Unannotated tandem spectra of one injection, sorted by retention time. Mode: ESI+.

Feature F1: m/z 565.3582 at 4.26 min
173.111  7, 337.104  9, 424.278  7, 425.237  7, 428.215  7, 447.271  12, 504.814  7, 563.286  12, 563.346  21, 565.356  100.

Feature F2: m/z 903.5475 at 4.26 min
167.066  12, 397.979  12, 535.315  13, 599.047  12, 639.199  13, 779.330  13, 842.750  12, 899.589  13, 901.683  14, 903.551  100.

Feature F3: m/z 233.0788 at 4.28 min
110.058  8, 159.062  13, 161.071  9, 163.030  11, 192.095  10, 209.959  6, 213.973  6, 233.080  100.

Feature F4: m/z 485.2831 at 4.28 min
103.074  58, 147.104  26, 188.099  15, 251.122  26, 268.158  19, 382.816  15, 483.256  36, 483.292  21, 483.774  15, 485.282  100.

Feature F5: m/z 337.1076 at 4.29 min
123.122  11, 125.094  12, 169.049  9, 190.062  12, 256.886  13, 301.078  9, 319.297  9, 320.228  11, 335.216  12, 337.104  100.

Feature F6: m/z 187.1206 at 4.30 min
123.081  8, 134.946  27, 141.090  16, 155.074  17, 163.117  19, 163.966  16, 187.118  100.

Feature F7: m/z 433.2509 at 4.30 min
143.107  44, 189.129  37, 227.128  67, 245.141  100, 261.877  48, 335.948  38, 350.864  38, 365.223  45, 415.233  92, 431.229  42.

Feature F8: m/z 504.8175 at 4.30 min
103.076  100, 147.102  52, 147.136  20, 186.065  23, 189.053  20, 289.861  18, 311.702  22, 502.340  21, 503.254  23, 503.293  29.

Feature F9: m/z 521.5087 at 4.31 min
121.101  19, 127.114  21, 300.132  24, 382.320  27, 408.192  21, 449.236  24, 498.494  35, 507.497  100, 509.288  19, 519.326  60.

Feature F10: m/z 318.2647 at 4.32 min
123.112  12, 141.089  8, 199.139  9, 199.171  100, 200.172  11, 232.934  8, 236.022  9, 265.075  7, 298.287  11, 318.266  93.

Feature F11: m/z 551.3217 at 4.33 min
103.077  13, 117.092  10, 147.104  13, 333.192  8, 528.497  10, 548.310  13, 548.846  21, 549.311  15, 549.339  16, 551.323  100.

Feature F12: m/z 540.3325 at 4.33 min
89.073  10, 103.075  100, 147.104  33, 180.118  11, 191.122  16, 205.143  12, 221.145  13, 279.927  9, 412.354  11, 502.151  9.

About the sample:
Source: Homo sapiens
Acquired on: maXis
Preparation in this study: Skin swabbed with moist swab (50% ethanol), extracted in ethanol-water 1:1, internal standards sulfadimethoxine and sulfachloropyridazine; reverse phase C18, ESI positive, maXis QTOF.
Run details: material: facial skin swab; extract: ethanol-water 1:1; method: C18 reverse phase, ESI positive, maXis; clinical group: healthy
Study: Shiseido skin samples
Accession: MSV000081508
